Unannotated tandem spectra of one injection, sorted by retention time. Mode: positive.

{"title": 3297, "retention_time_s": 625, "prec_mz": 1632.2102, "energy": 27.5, "peaks": {"146.9819": 9, "184.0739": 100, "185.0770": 6, "198.0900": 5, "568.1192": 5, "673.5237": 13, "674.5243": 9, "694.5231": 6, "741.4193": 4, "1065.0463": 4, "1376.6342": 5}}

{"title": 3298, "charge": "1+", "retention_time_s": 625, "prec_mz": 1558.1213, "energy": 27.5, "peaks": {"146.9816": 11, "184.0740": 100, "308.8377": 5, "327.7823": 5, "494.6640": 5, "574.4942": 8, "654.0587": 6, "673.5158": 10, "807.0161": 6, "1008.4915": 7, "1441.3447": 6, "1508.5353": 6}}

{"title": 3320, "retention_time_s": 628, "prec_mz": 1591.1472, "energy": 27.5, "peaks": {"146.9822": 83, "551.5069": 24, "573.4872": 45, "574.4908": 22, "673.5188": 100, "674.5215": 69, "697.4825": 33, "698.4821": 20, "756.5566": 34, "757.5581": 20, "797.5107": 36, "798.5161": 31, "856.5864": 20, "857.5922": 17}}

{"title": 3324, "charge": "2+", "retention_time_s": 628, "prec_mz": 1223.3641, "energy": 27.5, "peaks": {"551.5058": 10, "573.4891": 18, "574.4908": 5, "651.5442": 9, "673.5195": 100, "674.5223": 34, "697.4797": 16, "698.4833": 6, "756.5536": 26, "757.5624": 7, "797.5132": 46, "798.5159": 16, "856.5873": 35, "857.5842": 16}}

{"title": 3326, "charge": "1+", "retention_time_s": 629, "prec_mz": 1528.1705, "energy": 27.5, "peaks": {"146.9821": 8, "184.0740": 100, "185.0780": 8}}

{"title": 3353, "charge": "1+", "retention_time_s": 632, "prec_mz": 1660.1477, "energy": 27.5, "peaks": {"146.9818": 10, "184.0739": 100, "224.0986": 4, "380.1821": 4, "599.5040": 6, "649.5236": 7, "673.5204": 6, "759.3345": 5, "782.5838": 6, "834.6069": 5, "1033.8417": 6}}

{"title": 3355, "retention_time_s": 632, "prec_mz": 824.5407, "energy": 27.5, "peaks": {"86.0966": 9, "91.9511": 10, "146.9824": 19, "184.0740": 100, "185.0776": 19, "186.0785": 8, "551.5026": 6, "573.4865": 10, "697.4785": 6, "756.5471": 4}}

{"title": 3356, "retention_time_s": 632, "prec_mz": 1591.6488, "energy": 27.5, "peaks": {"146.9822": 100, "184.0738": 51, "198.0901": 20, "551.5132": 24, "573.4879": 42, "649.5234": 25, "673.5205": 76, "674.5229": 59, "697.4916": 26, "756.5574": 23, "782.5726": 28, "797.5157": 28, "798.5227": 27, "857.5928": 28}}

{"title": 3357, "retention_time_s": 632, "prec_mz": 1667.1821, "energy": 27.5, "peaks": {"130.3459": 26, "146.9816": 100, "184.0732": 90, "232.6059": 28, "287.8011": 30, "389.7974": 36, "431.6920": 39, "649.5220": 85, "650.5232": 47, "673.5157": 54, "674.5267": 71, "833.5905": 45, "1127.5074": 44, "1434.8744": 53}}

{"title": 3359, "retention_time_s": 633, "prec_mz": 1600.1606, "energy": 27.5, "peaks": {"146.9821": 54, "184.0736": 100, "214.6431": 10, "273.3338": 11, "506.8930": 15, "599.5062": 41, "673.5244": 32, "723.4989": 18, "782.5699": 19, "921.5007": 16, "1311.0115": 15}}

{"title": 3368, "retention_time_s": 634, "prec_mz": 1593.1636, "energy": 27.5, "peaks": {"146.9821": 39, "184.0739": 100, "577.5253": 8, "599.5065": 20, "600.5076": 13, "649.5201": 28, "650.5214": 20, "723.4963": 12, "724.5007": 7, "773.5188": 10, "774.5180": 13, "782.5766": 13, "832.5816": 7, "833.5865": 6}}

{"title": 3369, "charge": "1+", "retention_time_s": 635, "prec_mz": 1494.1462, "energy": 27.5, "peaks": {"184.0739": 100}}

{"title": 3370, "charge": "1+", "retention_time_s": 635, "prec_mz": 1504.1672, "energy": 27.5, "peaks": {"184.0739": 100}}

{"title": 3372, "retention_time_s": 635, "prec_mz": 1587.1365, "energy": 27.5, "peaks": {"146.9821": 5, "184.0739": 100, "185.0773": 6, "599.5027": 4}}

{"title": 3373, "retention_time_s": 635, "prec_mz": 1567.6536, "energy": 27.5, "peaks": {"146.9821": 40, "184.0738": 100, "198.0896": 6, "577.5239": 14, "578.5266": 5, "599.5051": 37, "600.5076": 12, "649.5201": 15, "650.5189": 7, "723.4950": 25, "724.4954": 8, "773.5082": 5, "782.5698": 30, "783.5764": 10}}

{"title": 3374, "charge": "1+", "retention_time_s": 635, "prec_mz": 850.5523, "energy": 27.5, "peaks": {"86.0967": 35, "91.9492": 15, "146.9823": 100, "184.0738": 22, "577.5201": 24, "599.5037": 64, "723.4966": 29, "782.5677": 24}}

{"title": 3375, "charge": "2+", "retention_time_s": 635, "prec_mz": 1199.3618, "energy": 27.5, "peaks": {"577.5221": 34, "599.5036": 100, "600.5052": 28, "673.5187": 84, "674.5236": 26, "723.4959": 76, "724.5046": 18, "782.5682": 77, "783.5713": 36, "797.5139": 30, "798.5083": 12, "856.5852": 35, "857.5857": 18, "2262.4841": 13}}

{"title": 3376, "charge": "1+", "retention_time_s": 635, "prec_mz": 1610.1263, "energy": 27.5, "peaks": {"146.9821": 73, "184.0735": 45, "432.2697": 14, "558.2756": 12, "570.8967": 12, "577.5211": 35, "599.5030": 100, "600.5103": 29, "601.5077": 15, "723.4931": 56, "724.5009": 13, "782.5706": 72, "783.5828": 12, "1464.1322": 12}}

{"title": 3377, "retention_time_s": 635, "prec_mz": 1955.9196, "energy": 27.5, "peaks": {"146.9821": 56, "184.0740": 100, "198.0892": 14, "577.5237": 34, "599.5042": 90, "600.5116": 25, "723.4984": 58, "724.5041": 16, "782.5735": 89, "783.5801": 31, "1271.6260": 12, "1425.6816": 11, "1479.4288": 15, "1853.4722": 16}}

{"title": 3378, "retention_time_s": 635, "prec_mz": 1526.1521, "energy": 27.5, "peaks": {"146.9822": 19, "184.0740": 100, "185.0775": 17, "186.0778": 11, "235.2972": 5, "354.2420": 6, "599.5015": 18, "700.0007": 5, "707.4938": 14, "723.4938": 9, "766.5715": 9, "782.5670": 11, "877.5476": 6, "1190.7251": 6}}

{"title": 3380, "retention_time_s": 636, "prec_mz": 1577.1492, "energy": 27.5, "peaks": {"146.9821": 90, "184.0740": 45, "198.0890": 16, "333.3674": 11, "467.2635": 14, "577.5241": 43, "578.5261": 18, "599.5038": 100, "600.5035": 45, "664.6605": 11, "723.4954": 65, "724.5021": 28, "782.5693": 99, "783.5755": 43}}

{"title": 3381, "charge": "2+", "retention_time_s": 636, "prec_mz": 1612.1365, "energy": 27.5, "peaks": {"260.9252": 13, "459.0934": 16, "492.7662": 20, "521.1226": 18, "599.5025": 48, "600.5079": 54, "601.5012": 23, "723.5006": 31, "724.4963": 62, "782.5662": 91, "783.5739": 100, "784.5767": 52, "964.5898": 22, "2781.0117": 29}}

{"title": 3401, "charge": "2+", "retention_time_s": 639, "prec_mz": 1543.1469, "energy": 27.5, "peaks": {"577.5203": 23, "578.5233": 12, "599.5028": 78, "600.5062": 43, "723.4954": 69, "724.4991": 41, "782.5693": 100, "783.5724": 68}}

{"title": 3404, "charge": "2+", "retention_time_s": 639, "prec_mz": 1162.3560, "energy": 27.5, "peaks": {"198.0898": 4, "467.2538": 5, "577.5208": 37, "578.5243": 8, "599.5031": 100, "600.5066": 28, "723.4954": 74, "724.4987": 22, "782.5695": 92, "783.5724": 28}}

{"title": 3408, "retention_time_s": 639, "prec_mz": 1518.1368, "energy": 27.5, "peaks": {"146.9820": 16, "184.0739": 100, "599.5038": 7}}

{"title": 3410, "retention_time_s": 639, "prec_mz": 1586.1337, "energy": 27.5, "peaks": {"146.9819": 5, "184.0739": 100, "599.5061": 5}}

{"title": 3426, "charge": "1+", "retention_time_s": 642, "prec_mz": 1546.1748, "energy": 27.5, "peaks": {"184.0740": 100}}

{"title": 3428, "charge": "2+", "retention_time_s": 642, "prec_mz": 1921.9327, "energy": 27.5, "peaks": {"577.5210": 16, "599.5027": 58, "600.5055": 15, "723.4958": 57, "724.5004": 17, "774.6022": 4, "782.5695": 100, "783.5731": 32, "1542.1437": 6, "1543.1587": 5}}

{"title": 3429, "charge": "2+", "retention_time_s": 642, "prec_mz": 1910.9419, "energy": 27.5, "peaks": {"577.5192": 13, "599.5029": 50, "600.5054": 17, "723.4968": 54, "724.4982": 19, "760.5875": 39, "761.5907": 15, "774.6050": 7, "782.5693": 100, "783.5734": 36, "784.5747": 9, "1520.1808": 7, "1542.1582": 10, "1543.1693": 9}}

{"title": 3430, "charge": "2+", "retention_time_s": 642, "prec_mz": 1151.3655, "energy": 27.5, "peaks": {"184.0739": 100, "341.0647": 6, "449.8150": 7, "504.3440": 7, "554.8378": 8, "559.6839": 7, "599.5074": 20, "723.4995": 20, "724.5049": 11, "760.5822": 11, "782.5719": 24, "783.5757": 13, "948.2927": 8, "1194.4554": 9}}

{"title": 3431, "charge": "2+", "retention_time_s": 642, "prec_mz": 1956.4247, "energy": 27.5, "peaks": {"577.5204": 15, "599.5035": 49, "600.5044": 12, "723.4963": 57, "724.4971": 15, "782.4243": 4, "782.5696": 100, "783.5729": 29, "1542.1439": 10}}

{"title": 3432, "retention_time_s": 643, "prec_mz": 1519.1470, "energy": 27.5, "peaks": {"184.0739": 100}}

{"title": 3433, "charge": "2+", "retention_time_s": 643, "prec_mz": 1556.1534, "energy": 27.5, "peaks": {"577.5220": 25, "578.5267": 9, "599.5023": 88, "600.5080": 27, "625.5187": 30, "626.5221": 11, "723.4963": 68, "724.4993": 33, "749.5126": 21, "782.5687": 100, "783.5706": 50, "784.5781": 10, "808.5861": 36, "809.5975": 15}}

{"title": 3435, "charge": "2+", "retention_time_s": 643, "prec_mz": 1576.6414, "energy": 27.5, "peaks": {"577.5221": 11, "599.5025": 61, "600.5086": 11, "723.4963": 49, "724.4962": 14, "782.5701": 100, "783.5698": 25, "1438.0028": 4, "1542.1647": 7, "2458.6965": 4, "2912.3723": 4}}

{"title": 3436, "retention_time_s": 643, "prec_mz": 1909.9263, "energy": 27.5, "peaks": {"146.9822": 81, "184.0740": 38, "198.0893": 19, "467.2549": 12, "577.5189": 47, "599.5059": 100, "600.5055": 39, "619.8198": 9, "697.4811": 21, "723.4985": 67, "724.5006": 33, "756.5565": 23, "782.5717": 76, "783.5748": 34}}

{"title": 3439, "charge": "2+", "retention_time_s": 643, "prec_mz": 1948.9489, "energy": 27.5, "peaks": {"577.5160": 14, "578.5320": 7, "599.5029": 60, "600.5048": 26, "625.5219": 10, "649.5203": 9, "723.4966": 51, "724.5013": 29, "749.5146": 10, "782.5697": 100, "783.5712": 46, "784.5775": 10, "808.5844": 18, "809.5871": 8}}

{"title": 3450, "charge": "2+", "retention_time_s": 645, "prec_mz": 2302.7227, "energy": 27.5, "peaks": {"577.5238": 12, "599.5029": 40, "600.5079": 11, "723.4954": 49, "724.5031": 11, "782.5689": 100, "783.5706": 30, "1542.1582": 9, "1543.1417": 6}}

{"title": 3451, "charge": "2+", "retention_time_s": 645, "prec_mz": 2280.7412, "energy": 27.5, "peaks": {"760.5859": 100, "761.5966": 26, "782.5712": 43, "897.2560": 22, "1140.4165": 22, "1520.1777": 32, "2026.4749": 25, "3965.3330": 36}}

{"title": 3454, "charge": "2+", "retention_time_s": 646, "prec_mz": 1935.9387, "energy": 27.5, "peaks": {"577.5213": 18, "599.5032": 58, "600.5060": 25, "625.5150": 9, "626.5249": 8, "649.5223": 7, "723.4949": 65, "724.5024": 19, "749.5095": 12, "782.5687": 100, "782.7019": 8, "783.5756": 41, "808.5898": 23, "1200.1910": 7}}

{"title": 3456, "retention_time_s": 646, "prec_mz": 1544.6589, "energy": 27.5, "peaks": {"146.9821": 20, "184.0739": 100, "577.5176": 5, "578.5262": 4, "599.5034": 14, "600.5056": 14, "601.5076": 6, "723.4971": 7, "724.4992": 9, "725.5140": 5, "782.5745": 6, "783.5746": 10, "784.5770": 6}}

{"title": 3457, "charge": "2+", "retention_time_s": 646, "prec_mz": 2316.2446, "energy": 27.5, "peaks": {"577.5163": 15, "599.5043": 38, "604.7825": 14, "723.4989": 43, "782.5731": 100, "783.5758": 43, "815.4167": 15, "818.8663": 15, "2077.4507": 19, "2323.7336": 18, "2354.5999": 18, "2695.9746": 18, "3434.6995": 21, "3801.2844": 18}}

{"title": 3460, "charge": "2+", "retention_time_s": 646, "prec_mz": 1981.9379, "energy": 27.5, "peaks": {"300.7484": 17, "334.9421": 16, "577.5358": 18, "599.5038": 36, "649.5216": 25, "664.0133": 18, "685.4250": 20, "723.4965": 34, "782.5704": 100, "783.5720": 26, "832.5911": 40, "2692.2349": 25}}

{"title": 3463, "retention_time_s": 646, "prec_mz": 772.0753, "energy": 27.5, "peaks": {"184.0740": 100, "185.0777": 11}}

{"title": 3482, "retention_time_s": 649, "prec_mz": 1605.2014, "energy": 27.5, "peaks": {"124.9996": 4, "184.0738": 100, "185.0775": 7}}

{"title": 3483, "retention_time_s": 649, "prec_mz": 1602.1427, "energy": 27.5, "peaks": {"184.0739": 100, "810.6102": 5}}

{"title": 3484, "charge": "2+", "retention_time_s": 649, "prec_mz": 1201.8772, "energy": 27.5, "peaks": {"184.0734": 100, "211.6184": 10, "265.4287": 14, "442.4901": 13, "466.2962": 14, "560.2021": 15, "634.8380": 14, "810.9489": 20, "855.1597": 16, "1089.2560": 16, "1252.6484": 18, "1752.2400": 21, "1800.3759": 21, "2392.5144": 22}}

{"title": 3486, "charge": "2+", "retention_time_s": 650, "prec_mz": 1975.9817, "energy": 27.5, "peaks": {"356.1358": 19, "760.5906": 65, "810.6085": 100, "811.6174": 32, "1571.1552": 25}}

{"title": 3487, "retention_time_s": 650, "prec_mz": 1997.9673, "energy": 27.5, "peaks": {"146.9818": 29, "184.0740": 100, "281.8333": 15, "286.8103": 16, "299.5622": 15, "324.5573": 15, "341.1369": 14, "367.7291": 17, "599.5066": 21, "649.5172": 87, "773.5088": 31, "832.5886": 35, "1232.0889": 20, "1564.6671": 22}}

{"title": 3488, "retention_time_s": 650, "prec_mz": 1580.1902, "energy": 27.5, "peaks": {"124.9999": 4, "184.0737": 100, "185.0773": 5, "259.6858": 4, "511.7703": 5}}

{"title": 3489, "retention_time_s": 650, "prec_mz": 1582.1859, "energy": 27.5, "peaks": {"182.9644": 6, "184.0739": 100, "185.0768": 8, "273.3365": 4, "632.1211": 6}}

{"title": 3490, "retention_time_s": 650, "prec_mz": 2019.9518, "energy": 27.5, "peaks": {"180.0866": 4, "184.0737": 100, "185.0778": 5, "198.0896": 7, "209.2148": 4, "303.3694": 5, "506.3618": 10, "672.5826": 5, "748.8127": 6, "875.2571": 7, "893.6556": 8, "1029.1210": 7, "1254.6840": 8, "1280.3987": 7}}

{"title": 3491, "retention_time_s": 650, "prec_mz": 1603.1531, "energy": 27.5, "peaks": {"184.0738": 100, "185.0778": 5}}

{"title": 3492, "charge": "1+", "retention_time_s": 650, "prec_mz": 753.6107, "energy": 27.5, "peaks": {"91.9494": 4, "184.0739": 100}}

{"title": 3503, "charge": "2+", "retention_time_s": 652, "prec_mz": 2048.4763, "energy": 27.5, "peaks": {"627.5364": 7, "649.5187": 100, "650.5217": 37, "651.5250": 5, "773.5119": 55, "774.5148": 23, "832.5851": 83, "833.5884": 35, "834.5945": 7, "1642.1797": 4}}

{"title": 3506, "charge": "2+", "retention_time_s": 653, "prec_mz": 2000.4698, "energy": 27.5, "peaks": {"309.4955": 6, "389.6890": 6, "497.0911": 7, "515.5111": 6, "581.6730": 7, "649.5202": 13, "732.5404": 8, "760.5969": 15, "773.5115": 15, "810.6028": 100, "811.6147": 25, "1558.4735": 8, "1620.1880": 9, "2904.1045": 10}}

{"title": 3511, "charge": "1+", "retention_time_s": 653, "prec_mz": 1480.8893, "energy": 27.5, "peaks": {"108.9474": 10, "126.0555": 33, "138.0560": 11, "144.0661": 13, "186.0770": 64, "196.0174": 10, "204.0869": 100, "262.2522": 17, "264.2692": 62, "290.0894": 13, "547.0199": 10, "574.0112": 10, "763.0559": 10, "1179.0707": 11}}

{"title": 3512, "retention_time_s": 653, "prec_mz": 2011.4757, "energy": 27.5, "peaks": {"146.9826": 7, "184.0739": 100, "198.0888": 4, "536.2806": 4, "599.5052": 6, "607.9285": 4, "627.5478": 6, "649.5194": 41, "650.5252": 7, "773.5157": 14, "782.5703": 6, "832.5903": 18, "833.5980": 8, "1636.1400": 4}}

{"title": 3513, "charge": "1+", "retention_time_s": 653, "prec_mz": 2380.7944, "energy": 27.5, "peaks": {"184.0740": 100, "851.6891": 5, "1383.3997": 4, "1856.5695": 5}}

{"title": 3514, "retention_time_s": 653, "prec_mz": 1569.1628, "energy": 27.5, "peaks": {"184.0740": 100, "185.0775": 5}}

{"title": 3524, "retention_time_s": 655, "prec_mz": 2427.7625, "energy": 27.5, "peaks": {"184.0739": 100, "198.0894": 12, "577.5203": 5, "599.5085": 6, "627.5436": 6, "649.5184": 91, "650.5258": 17, "773.5146": 41, "774.5131": 8, "782.5712": 7, "810.6050": 8, "832.5870": 45, "833.5892": 15, "1258.2291": 5}}

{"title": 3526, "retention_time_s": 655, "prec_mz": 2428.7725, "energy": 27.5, "peaks": {"184.0739": 72, "198.0893": 11, "341.3051": 6, "599.5031": 12, "627.5366": 7, "649.5187": 100, "650.5217": 32, "651.5200": 7, "723.4960": 6, "773.5105": 42, "774.5125": 21, "782.5723": 11, "832.5865": 42, "833.5892": 18}}

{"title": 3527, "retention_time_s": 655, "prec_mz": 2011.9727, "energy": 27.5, "peaks": {"146.9817": 8, "184.0739": 100, "185.0764": 5, "627.5346": 4, "649.5184": 35, "650.5220": 10, "773.5164": 15, "774.5126": 5, "810.6072": 5, "832.5866": 18, "833.5895": 7}}

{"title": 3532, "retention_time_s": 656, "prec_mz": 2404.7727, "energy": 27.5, "peaks": {"184.0739": 100, "212.8058": 5, "267.8539": 5, "283.4629": 5, "342.2690": 5, "649.5237": 15, "650.5193": 8, "773.5125": 19, "774.5236": 9, "832.5960": 13, "1081.2540": 7, "1679.1788": 8, "2136.1316": 8, "2189.6111": 7}}

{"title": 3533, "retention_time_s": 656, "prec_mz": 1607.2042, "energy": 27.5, "peaks": {"124.9999": 5, "146.9820": 4, "184.0739": 100, "185.0765": 6, "198.0894": 4, "649.5231": 14, "650.5242": 6, "773.5150": 6, "832.5864": 4}}

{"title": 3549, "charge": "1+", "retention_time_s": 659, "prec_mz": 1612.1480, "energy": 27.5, "peaks": {"184.0739": 100}}

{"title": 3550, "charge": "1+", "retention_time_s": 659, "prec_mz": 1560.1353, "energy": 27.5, "peaks": {"184.0739": 100, "185.0768": 5}}

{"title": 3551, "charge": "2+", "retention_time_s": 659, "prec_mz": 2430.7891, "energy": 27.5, "peaks": {"649.5187": 24, "650.5225": 15, "651.5272": 6, "773.5121": 14, "774.5134": 9, "808.5917": 4, "810.6038": 100, "811.6063": 25, "824.6279": 7, "832.5854": 27, "833.5878": 19, "834.5895": 8, "1620.2041": 19, "1621.1931": 11}}

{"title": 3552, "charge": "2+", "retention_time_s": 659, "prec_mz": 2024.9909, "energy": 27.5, "peaks": {"649.5194": 14, "650.5253": 8, "773.5110": 8, "774.5106": 4, "810.6035": 100, "811.6056": 33, "812.6084": 5, "824.6209": 6, "832.5860": 11, "833.5888": 8, "1620.1948": 17, "1621.1945": 12}}

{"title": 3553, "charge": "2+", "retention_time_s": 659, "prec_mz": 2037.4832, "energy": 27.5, "peaks": {"649.5187": 97, "650.5222": 43, "651.5244": 9, "773.5120": 69, "774.5149": 35, "775.5168": 6, "810.6030": 38, "811.6044": 15, "824.6156": 6, "832.5854": 100, "833.5875": 47, "834.5900": 10, "1642.2004": 6, "1643.1716": 6}}

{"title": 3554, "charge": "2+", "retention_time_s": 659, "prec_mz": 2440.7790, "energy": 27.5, "peaks": {"625.5164": 6, "649.5190": 80, "650.5229": 32, "651.5286": 6, "773.5125": 57, "774.5156": 26, "808.5882": 8, "810.6028": 26, "811.6069": 8, "832.5857": 100, "833.5882": 43, "834.5897": 9, "1642.1757": 7, "1643.1912": 10}}

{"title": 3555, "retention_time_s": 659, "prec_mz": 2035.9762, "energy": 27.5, "peaks": {"146.9823": 17, "184.0739": 91, "198.0892": 11, "341.3056": 7, "625.5203": 7, "627.5375": 9, "649.5195": 100, "650.5226": 23, "773.5117": 43, "774.5162": 10, "808.5900": 4, "810.6068": 9, "832.5862": 37, "833.5865": 8}}

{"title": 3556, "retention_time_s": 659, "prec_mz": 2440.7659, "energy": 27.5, "peaks": {"184.0739": 89, "198.0894": 13, "625.5198": 8, "627.5380": 6, "649.5191": 100, "650.5214": 25, "749.5118": 5, "773.5109": 46, "774.5159": 11, "808.5874": 6, "810.6108": 6, "811.6047": 6, "832.5861": 56, "833.5864": 17}}

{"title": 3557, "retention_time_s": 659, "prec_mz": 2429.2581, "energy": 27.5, "peaks": {"184.0739": 48, "198.0900": 11, "599.5065": 9, "627.5440": 6, "649.5188": 100, "650.5224": 52, "651.5315": 9, "723.5020": 7, "773.5105": 42, "774.5146": 22, "782.5731": 9, "832.5864": 49, "833.5886": 27, "834.5939": 7}}

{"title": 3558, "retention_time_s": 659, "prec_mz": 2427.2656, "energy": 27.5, "peaks": {"184.0740": 64, "198.0893": 11, "552.9573": 4, "599.5068": 9, "627.5378": 7, "649.5188": 100, "650.5246": 24, "773.5126": 49, "774.5115": 7, "782.5726": 8, "810.5994": 7, "832.5841": 47, "833.5872": 12, "1087.3778": 5}}

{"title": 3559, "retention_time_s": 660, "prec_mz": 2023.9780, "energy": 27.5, "peaks": {"146.9821": 28, "184.0742": 36, "198.0894": 10, "599.5035": 14, "627.5412": 8, "649.5186": 100, "650.5214": 55, "651.5195": 12, "723.4954": 7, "773.5113": 47, "774.5144": 17, "782.5720": 8, "832.5839": 36, "833.5899": 22}}

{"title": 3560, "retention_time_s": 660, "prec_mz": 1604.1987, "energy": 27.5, "peaks": {"184.0739": 100}}

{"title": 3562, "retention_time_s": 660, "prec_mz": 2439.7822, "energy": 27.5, "peaks": {"184.0739": 100, "185.0776": 6, "198.0901": 7, "253.6125": 4, "594.2767": 5, "649.5212": 50, "650.5205": 18, "651.5317": 4, "773.5148": 19, "774.5178": 10, "810.6082": 9, "832.5841": 30, "833.5936": 11, "1114.1641": 5}}

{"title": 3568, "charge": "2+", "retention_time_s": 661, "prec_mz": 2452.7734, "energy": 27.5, "peaks": {"627.5333": 7, "649.5187": 95, "650.5231": 21, "773.5113": 69, "774.5150": 14, "824.6257": 5, "832.5854": 100, "833.5886": 25, "1642.1844": 9, "1643.1898": 6}}

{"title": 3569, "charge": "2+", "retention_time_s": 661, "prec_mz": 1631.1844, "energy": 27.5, "peaks": {"506.3653": 5, "526.3295": 11, "625.5179": 4, "627.5350": 9, "628.5411": 4, "649.5192": 100, "650.5216": 27, "773.5109": 65, "774.5124": 18, "810.6029": 32, "811.6105": 8, "832.5847": 73, "833.5875": 26}}

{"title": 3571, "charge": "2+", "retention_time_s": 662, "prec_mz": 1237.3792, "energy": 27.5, "peaks": {"341.3065": 5, "627.5364": 8, "649.5190": 100, "650.5222": 34, "773.5118": 46, "774.5157": 16, "832.5856": 47, "833.5888": 17}}

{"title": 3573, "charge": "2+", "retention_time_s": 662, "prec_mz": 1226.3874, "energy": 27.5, "peaks": {"184.0739": 100, "627.5351": 6, "649.5176": 57, "650.5207": 24, "773.5113": 24, "774.5144": 12, "810.5978": 11, "832.5850": 27, "833.5884": 15}}

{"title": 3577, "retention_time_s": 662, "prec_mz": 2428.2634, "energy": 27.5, "peaks": {"184.0741": 20, "198.0891": 11, "341.3059": 7, "599.5010": 8, "625.5233": 6, "627.5393": 8, "649.5195": 100, "650.5208": 30, "723.4918": 4, "773.5124": 44, "774.5142": 16, "782.5671": 9, "832.5853": 39, "833.5878": 17}}

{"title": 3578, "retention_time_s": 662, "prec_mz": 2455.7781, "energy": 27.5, "peaks": {"184.0738": 15, "198.0899": 16, "627.5357": 7, "628.5402": 8, "649.5187": 100, "650.5215": 81, "651.5269": 38, "652.5308": 6, "773.5107": 42, "774.5145": 36, "775.5126": 13, "832.5875": 45, "833.5898": 43, "834.5871": 21}}

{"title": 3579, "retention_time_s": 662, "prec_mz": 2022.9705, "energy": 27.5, "peaks": {"146.9821": 27, "184.0739": 14, "198.0891": 9, "599.5042": 15, "627.5408": 9, "649.5187": 100, "650.5229": 40, "723.5027": 7, "773.5129": 47, "774.5177": 13, "782.5700": 9, "783.5776": 5, "832.5841": 46, "833.5892": 12}}

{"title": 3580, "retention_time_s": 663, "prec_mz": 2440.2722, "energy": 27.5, "peaks": {"184.0737": 34, "198.0902": 7, "341.3081": 6, "625.5236": 8, "649.5187": 100, "650.5173": 20, "651.5287": 6, "749.5210": 9, "773.5106": 42, "775.5229": 6, "808.5833": 9, "832.5847": 44, "833.5918": 13, "2208.7478": 6}}

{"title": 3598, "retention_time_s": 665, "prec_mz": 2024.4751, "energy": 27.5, "peaks": {"146.9822": 42, "184.0738": 21, "603.5382": 13, "625.5177": 55, "626.5226": 21, "649.5181": 100, "650.5219": 41, "749.5083": 29, "773.5125": 40, "774.5123": 18, "808.5875": 35, "809.5885": 17, "832.5870": 39, "833.5839": 13}}

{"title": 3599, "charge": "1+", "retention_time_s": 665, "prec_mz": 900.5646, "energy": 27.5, "peaks": {"86.0968": 16, "91.9514": 100, "120.0575": 11, "146.9821": 22, "307.3112": 14, "405.7310": 13, "406.3120": 14, "450.9459": 12, "649.5221": 58, "693.3889": 13, "829.4792": 15}}

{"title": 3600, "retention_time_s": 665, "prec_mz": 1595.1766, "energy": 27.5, "peaks": {"146.9822": 53, "184.0739": 100, "198.0898": 8, "465.2394": 4, "603.5366": 22, "604.5410": 11, "625.5186": 80, "626.5220": 41, "749.5117": 39, "750.5151": 24, "808.5850": 39, "809.5883": 27}}

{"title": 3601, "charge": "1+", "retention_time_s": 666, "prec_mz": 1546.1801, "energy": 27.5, "peaks": {"184.0740": 100, "185.0775": 6}}

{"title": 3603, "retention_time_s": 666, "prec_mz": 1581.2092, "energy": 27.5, "peaks": {"184.0740": 100, "185.0766": 6, "625.5205": 4}}

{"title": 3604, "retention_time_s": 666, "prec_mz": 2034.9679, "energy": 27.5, "peaks": {"146.9818": 63, "603.5400": 22, "625.5214": 100, "626.5239": 26, "649.5196": 46, "650.5228": 31, "682.5332": 22, "749.5097": 43, "750.5074": 28, "808.5873": 48, "809.5919": 32, "1076.2087": 24, "1597.6564": 23, "1624.2084": 26}}

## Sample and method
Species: Mus musculus
Mass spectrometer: Thermo Q Exactive Orbitrap
Sample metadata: material: blood plasma; medium: high-fat diet; treatment: dimethyl fumarate; chromatography: Reversed phase; Thermo Acclaim C30 (150 x 2.1mm,3um); diet: HFD
Dataset: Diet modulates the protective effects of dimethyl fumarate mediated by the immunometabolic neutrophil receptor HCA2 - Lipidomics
